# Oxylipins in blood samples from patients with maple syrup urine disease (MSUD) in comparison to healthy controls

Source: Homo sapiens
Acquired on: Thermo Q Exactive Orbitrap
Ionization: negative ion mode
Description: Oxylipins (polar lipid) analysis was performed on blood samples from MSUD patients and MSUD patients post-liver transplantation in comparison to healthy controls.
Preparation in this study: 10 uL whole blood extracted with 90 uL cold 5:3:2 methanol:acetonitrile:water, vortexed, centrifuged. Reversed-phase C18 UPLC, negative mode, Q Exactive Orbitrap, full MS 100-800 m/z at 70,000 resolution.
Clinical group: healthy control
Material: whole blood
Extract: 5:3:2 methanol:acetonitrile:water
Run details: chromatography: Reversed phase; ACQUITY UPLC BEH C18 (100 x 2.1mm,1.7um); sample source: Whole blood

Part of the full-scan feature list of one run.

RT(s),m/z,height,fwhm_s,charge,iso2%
192,139.112,1.0e5,3,-,-
192,455.229,1.0e5,3,-,-
192,295.109,3.2e5,3,1,-
192,253.145,2.8e5,11,1,-
192,175.959,1.7e5,94,-,-
192,209.154,1.4e5,4,-,-
193,160.975,1.5e5,2,-,-
194,309.207,7.1e5,4,1,-
194,542.255,3.2e5,5,1,-
194,291.197,3.1e5,3,1,-
194,471.242,1.0e5,3,-,-
194,393.265,1.2e5,3,-,-
195,594.305,4.6e5,3,1,-
195,229.144,1.8e5,4,-,-
195,193.086,1.5e5,3,-,-
195,497.276,1.4e5,3,-,-
195,494.289,1.7e5,3,1,-
195,636.316,1.8e5,6,1,-
196,239.129,4.5e5,3,1,-
196,297.047,2.4e5,2,-,-
196,173.030,2.3e5,123,-,-
196,160.975,1.7e5,3,-,-
196,446.292,6.7e5,3,1,-
196,499.292,2.5e5,3,-,-
196,403.151,2.2e5,2,-,-
196,652.289,2.1e5,4,1,-
196,443.156,2.0e5,3,1,-
196,602.312,4.9e5,5,1,-
196,592.253,2.8e5,7,1,-
196,417.215,1.7e5,3,-,-
196,385.239,1.6e5,2,-,-
196,227.165,1.3e5,5,-,-
197,209.118,2.4e5,3,-,-
197,556.268,1.9e5,6,1,-
198,627.375,2.5e5,4,1,-
198,616.251,1.8e5,6,1,-
198,465.226,1.5e5,4,-,-
198,412.174,9.4e4,3,-,-
198,223.134,4.5e5,3,1,-
198,506.253,2.2e5,3,1,-
198,397.260,2.6e5,13,1,-
198,428.237,1.7e5,10,-,-
198,293.176,1.3e5,4,-,-
199,576.295,6.5e5,4,1,-
199,447.218,1.3e5,3,-,-
199,369.174,5.4e5,3,1,-
200,492.274,4.2e5,3,1,-
200,203.060,2.4e5,71,-,-
200,166.923,1.1e5,88,-,-
200,178.979,9.5e4,71,-,-
200,576.259,2.1e5,8,1,-
200,304.914,1.8e5,72,-,-
200,620.321,1.2e5,12,-,-
200,155.107,1.2e5,3,-,-
200,594.305,4.9e5,2,1,-
200,670.302,3.0e5,3,1,-
200,160.975,1.7e5,9,-,-
201,318.980,4.6e5,3,-,-
201,362.970,2.7e5,3,-,-
201,474.227,1.3e5,5,-,-
201,309.207,7.5e5,3,1,-
201,183.102,2.3e5,3,-,-
201,291.197,2.0e5,3,-,-
201,244.138,1.6e5,4,-,-
202,427.234,8.0e5,19,-,-
202,476.242,3.3e5,3,1,-
202,321.147,2.1e5,3,-,-
202,295.228,1.5e5,2,-,-
202,446.173,1.5e5,2,-,-
202,484.328,1.3e5,2,-,-
202,417.205,9.5e4,6,-,-
203,285.065,2.1e5,3,-,-
203,253.106,1.5e5,2,-,-
203,167.107,1.1e5,2,-,-
203,297.047,3.4e5,3,-,-
203,193.883,9.0e4,89,-,-
204,459.203,3.7e5,2,1,-
204,506.253,2.4e5,3,1,-
204,494.290,1.8e5,4,-,-
204,301.121,1.7e5,3,-,-
204,600.257,1.1e5,5,1,-
204,368.184,9.3e4,2,-,-
204,463.233,2.1e5,8,1,-
204,251.129,1.3e5,3,-,-
205,587.307,9.0e4,3,-,-
205,492.274,5.2e5,3,1,-
205,540.239,2.8e5,4,1,-
205,520.268,1.3e5,5,-,-
205,455.266,1.2e5,7,-,-
206,698.334,1.4e5,3,1,-
206,632.323,1.1e5,3,-,-
206,534.252,9.4e4,3,-,-
207,546.248,1.9e5,4,1,-
207,437.291,1.0e5,3,-,-
207,241.144,2.1e5,4,-,-
207,283.109,1.4e5,3,-,-
207,580.327,9.6e4,3,-,-
207,221.118,3.9e5,3,1,-
207,313.120,2.0e5,3,-,-
207,177.128,9.8e4,2,-,-
208,295.192,4.9e5,3,1,-
208,160.892,4.7e5,198,-,-
208,183.138,4.0e5,3,-,-
208,158.892,2.9e5,170,-,-
208,446.173,1.6e5,4,1,-
208,299.223,9.3e4,3,-,-
208,285.126,1.3e5,3,-,-
208,183.102,3.7e5,3,1,-
208,255.122,1.1e5,3,-,-
209,165.128,1.3e5,3,-,-
209,139.112,1.1e5,3,-,-
209,556.326,3.4e5,3,1,-
209,558.284,2.5e5,3,1,-
209,604.329,1.4e5,3,1,-
209,625.231,1.3e5,3,-,-
209,492.274,4.9e5,3,1,-
209,270.208,3.5e5,3,1,-
209,534.285,1.9e5,3,1,-
209,179.143,1.1e5,3,-,-
209,514.258,1.0e5,3,-,-
210,419.206,5.6e5,3,1,-
210,265.145,5.0e5,3,1,-
210,191.107,7.6e5,2,1,-
210,165.091,3.3e5,2,-,-
210,141.091,2.2e5,3,-,-
210,295.228,9.6e4,3,-,-
211,325.120,1.2e5,3,-,-
211,526.223,3.1e5,3,1,-
211,321.147,2.9e5,3,1,-
211,653.152,1.3e5,2,-,-
211,508.269,1.1e5,4,-,-
212,255.160,3.6e5,4,1,-
212,161.893,2.7e5,198,-,-
212,303.669,2.1e5,3,2,-
212,377.195,1.6e5,3,-,-
212,409.224,1.3e5,3,-,-
212,343.249,9.6e4,4,-,-
212,162.892,6.5e5,180,-,-
212,498.290,4.5e5,3,1,-
212,159.893,4.4e5,179,-,-
212,156.894,4.3e5,195,-,-
212,164.895,2.5e5,197,-,-
212,329.197,2.0e5,2,-,-
212,625.360,1.9e5,3,1,-
212,608.344,1.7e5,3,1,-
212,624.294,1.5e5,4,-,-
212,180.859,9.4e4,100,-,-
213,297.244,1.3e5,3,-,-
213,491.193,1.3e5,3,-,-
213,425.201,1.2e5,3,-,-
214,459.203,3.0e5,2,1,-
214,580.326,1.6e5,2,-,-
214,211.134,6.6e5,2,1,-
214,355.249,1.6e5,32,1,-
214,604.329,1.4e5,3,1,-
214,512.244,1.1e5,3,-,-
214,249.150,2.6e5,3,1,-
214,143.107,2.5e5,3,-,-
214,311.187,1.3e5,4,-,-
214,247.134,1.0e5,3,-,-
215,199.133,7.3e5,3,1,-
216,295.192,3.4e5,5,1,-
216,165.091,1.3e5,4,-,-
216,325.120,1.2e5,3,-,-
216,514.259,1.2e5,4,-,-
216,433.260,1.0e5,2,-,-
216,209.118,2.6e5,3,-,-
216,315.197,1.7e5,3,-,-
217,492.274,7.4e5,3,1,-
217,333.207,5.7e5,3,1,-
217,601.323,2.5e5,2,-,-
217,421.222,2.3e5,17,1,-
217,594.225,1.7e5,2,1,-
217,357.265,2.6e5,3,1,-
217,567.318,2.4e5,3,1,-
217,437.291,2.3e5,3,1,-
218,185.118,4.7e5,4,1,-
218,515.122,2.2e5,3,1,-
218,153.127,4.7e5,3,1,-
218,505.208,1.9e5,3,-,-
218,197.118,1.7e5,5,-,-
218,476.242,1.4e5,6,1,-
218,195.138,2.1e5,3,-,-
218,377.195,1.3e5,3,-,-
218,283.109,1.0e5,3,-,-
219,239.129,4.2e5,3,1,-
219,376.200,1.4e5,4,2,-
219,580.326,3.8e5,3,-,-
219,128.009,9.3e4,131,-,-
219,199.170,9.0e4,3,-,-
219,321.147,4.2e5,3,1,-
219,626.311,1.9e5,3,1,-
219,417.190,1.3e5,3,-,-
219,466.258,1.0e5,4,-,-
220,602.312,7.4e5,5,1,-
220,313.166,1.0e5,3,-,-
221,329.197,1.6e5,2,-,-
221,317.224,1.4e5,2,-,-
221,307.192,5.6e5,2,1,-
221,407.281,5.0e5,2,1,-
221,453.286,3.2e5,2,1,-
221,671.273,1.1e5,4,1,-
221,331.192,1.1e5,9,-,-
221,475.268,8.9e4,2,-,-
221,484.284,2.8e5,2,1,33
221,584.282,2.1e5,2,1,-
221,301.121,2.0e5,3,-,-
221,343.213,2.0e5,3,-,-
221,506.266,1.9e5,2,1,44
221,578.267,1.5e5,2,-,-
221,237.149,1.5e5,6,-,-
221,546.283,1.1e5,3,-,-
221,548.233,1.1e5,2,1,-
221,283.145,1.1e5,3,-,-
222,153.091,1.0e5,4,-,-
222,352.191,1.0e5,2,-,-
222,267.160,3.1e5,4,1,-
222,300.200,1.1e5,2,-,-
222,293.212,7.3e5,7,1,-
222,516.274,3.5e5,3,-,-
222,413.255,2.2e5,4,1,-
222,387.194,2.2e5,3,-,-
222,346.177,2.1e5,2,-,-
222,321.207,1.8e5,8,-,-
222,439.160,1.7e5,2,-,-
222,511.234,1.6e5,4,1,-
222,286.145,1.2e5,2,-,-
223,419.206,6.3e5,3,1,-
223,375.218,3.0e5,8,1,-
223,469.365,1.1e5,2,-,-
223,191.107,9.6e4,3,-,-
223,227.165,4.2e5,5,1,-
223,449.174,2.8e5,3,1,32
223,646.300,9.1e4,2,-,-
224,236.105,2.9e5,3,-,-
224,279.121,2.6e5,2,-,-
224,221.154,2.3e5,3,-,-
224,648.314,2.0e5,3,1,-
224,361.164,1.8e5,3,-,-
224,609.236,1.7e5,5,1,-
224,534.248,1.7e5,3,1,-
224,167.143,1.5e5,2,-,-
224,570.298,1.4e5,3,-,-
224,297.244,9.9e4,3,-,-
224,163.075,9.0e4,2,-,-
224,429.250,6.3e5,16,-,-
224,269.131,1.3e5,4,-,-
224,536.263,4.5e5,3,1,30
225,594.225,2.4e5,2,-,-
225,626.311,1.4e5,3,1,-
225,368.977,6.7e5,3,1,-
225,475.198,5.5e5,5,1,-
225,395.208,2.9e5,6,1,-
225,403.211,2.1e5,4,1,-
225,315.137,1.3e5,3,-,-
225,502.258,1.1e5,6,-,-
226,412.967,6.1e5,3,1,-
226,540.273,4.1e5,2,1,-
226,315.197,2.4e5,3,1,-
226,558.247,2.2e5,3,1,-
226,445.296,1.0e5,2,-,-
226,450.263,9.0e4,3,-,-
226,333.207,7.5e5,4,1,-
226,377.234,5.6e5,16,1,-
226,328.162,4.0e5,3,2,-
226,307.192,2.9e5,3,1,-
226,430.253,1.5e5,11,-,-
226,620.321,1.4e5,4,1,-
226,141.127,1.1e5,2,-,-
226,394.297,9.8e4,3,-,-
226,297.171,9.6e4,3,-,-
226,169.122,9.3e4,3,-,-
226,431.317,1.5e5,2,1,-
226,237.150,1.4e5,3,-,-
226,255.121,1.3e5,2,-,-
227,269.176,1.8e5,3,-,-
227,343.213,8.3e5,3,1,-
227,514.258,7.3e5,2,1,-
227,185.118,2.5e5,3,-,-
227,455.248,1.1e5,3,-,-
227,249.149,1.6e5,3,-,-
227,477.246,9.9e4,3,-,-
228,155.107,1.9e5,3,-,-
228,504.274,2.0e5,4,-,-
228,671.273,1.7e5,3,1,-
228,391.286,1.5e5,3,1,-
228,561.267,1.5e5,5,-,-
228,578.310,8.2e5,2,1,-
228,323.163,5.2e5,2,1,-
228,516.294,4.9e5,2,1,-
228,584.262,2.8e5,2,1,-
228,381.265,2.3e5,15,1,-
228,520.305,1.9e5,4,-,-
228,297.207,1.9e5,6,-,-
228,600.256,1.4e5,5,1,-
228,177.128,1.1e5,2,-,-
228,254.176,1.1e5,3,-,-
229,357.146,9.6e4,2,-,-
229,431.140,9.0e4,2,-,-
230,197.118,6.6e5,2,1,-
230,582.342,6.0e5,4,1,-
230,481.281,1.4e5,4,-,-
230,281.176,1.1e5,13,-,-
230,327.136,1.0e5,2,-,-
230,243.197,2.1e5,4,-,-
230,534.248,1.5e5,2,-,-
230,449.174,5.9e5,8,-,-
230,181.123,5.5e5,2,1,-
230,465.305,5.3e5,37,-,-
230,476.242,3.6e5,5,-,-
230,381.227,3.0e5,17,1,-
230,451.170,1.8e5,8,-,-
230,534.285,9.6e4,3,-,-
231,213.149,8.3e5,2,1,-
231,255.197,4.5e5,3,1,-
231,474.226,2.3e5,2,1,-
231,467.280,1.1e5,2,-,-
231,201.149,4.8e5,3,1,-
231,345.211,1.7e5,2,-,-
231,447.237,1.0e5,3,-,-
231,266.145,1.0e5,2,-,-
231,562.316,1.0e5,6,-,-
231,301.159,9.4e4,2,-,-
231,616.328,9.2e4,6,-,-
231,223.134,6.7e5,2,1,-
231,542.289,6.2e5,3,-,-
231,279.121,4.0e5,2,1,-
231,289.106,3.1e5,2,-,-
231,419.206,2.8e5,4,1,-
231,335.112,2.3e5,2,-,-
231,519.318,1.4e5,3,-,-
231,247.134,1.4e5,4,-,-
231,625.339,1.3e5,2,-,-
231,179.143,1.1e5,2,-,-
231,357.094,1.0e5,2,-,-
232,540.273,4.0e5,5,-,-
232,332.185,1.4e5,2,2,-
232,241.144,1.7e5,4,-,-
232,507.156,4.0e5,2,1,-
232,413.197,1.1e5,5,-,-
232,466.258,1.0e5,2,-,-
233,225.149,6.9e5,3,1,-
233,560.300,6.2e5,14,1,-
233,159.975,3.4e5,206,-,-
233,604.326,2.8e5,2,1,-
233,466.308,1.7e5,30,-,-
233,450.177,1.7e5,9,-,-
233,556.268,1.6e5,3,1,-
233,449.231,1.4e5,4,-,-
233,606.342,1.1e5,2,1,-
233,100.932,5.9e5,173,-,-
233,310.211,3.6e5,3,-,-
233,347.163,3.2e5,2,1,-
233,474.263,2.6e5,2,1,-
233,624.296,9.9e4,2,-,-
233,544.267,9.7e4,3,-,-
233,475.211,1.1e5,2,-,-
233,377.194,9.3e4,3,-,-
234,697.409,2.3e5,2,1,-
234,347.199,2.2e5,9,1,-
234,441.181,1.3e5,7,-,-
234,447.198,2.2e5,7,1,-
234,369.182,1.3e5,5,-,-
235,725.428,2.3e5,4,1,-
235,518.290,2.1e5,2,1,-
235,193.123,1.0e5,3,-,-
235,568.362,2.8e5,2,1,-
235,509.335,1.7e5,2,1,-
235,345.211,1.5e5,3,-,-
235,584.358,1.0e5,4,1,-
235,621.328,3.1e5,2,1,-
235,249.149,2.8e5,3,1,-
235,241.181,2.1e5,7,1,-
235,337.133,1.4e5,2,-,-
235,473.231,1.3e5,2,-,-
235,556.326,1.2e5,2,-,-
235,235.095,1.0e5,2,-,-
235,439.269,9.5e4,7,-,-
236,349.203,7.6e5,2,1,-
236,271.192,5.7e5,3,1,-
236,266.104,1.9e5,3,-,-
236,279.197,1.6e5,3,-,-
236,357.229,1.5e5,6,-,-
237,283.192,5.3e5,4,1,-
237,156.980,1.5e5,213,-,-
237,529.206,1.8e5,3,1,-
237,484.269,1.0e5,3,-,-
237,169.122,2.8e5,6,-,-
237,504.274,2.1e5,3,1,-
237,468.274,1.3e5,3,-,-
237,650.330,1.2e5,3,1,-
238,480.310,6.2e5,3,-,-
238,452.279,1.2e5,3,-,-
238,249.186,1.0e5,2,-,-
238,476.279,6.7e5,3,1,-
238,580.326,6.5e5,3,1,-
238,295.192,5.3e5,4,1,-
238,363.254,4.3e5,3,1,-
238,540.295,2.3e5,9,1,-
238,474.263,2.2e5,3,-,-
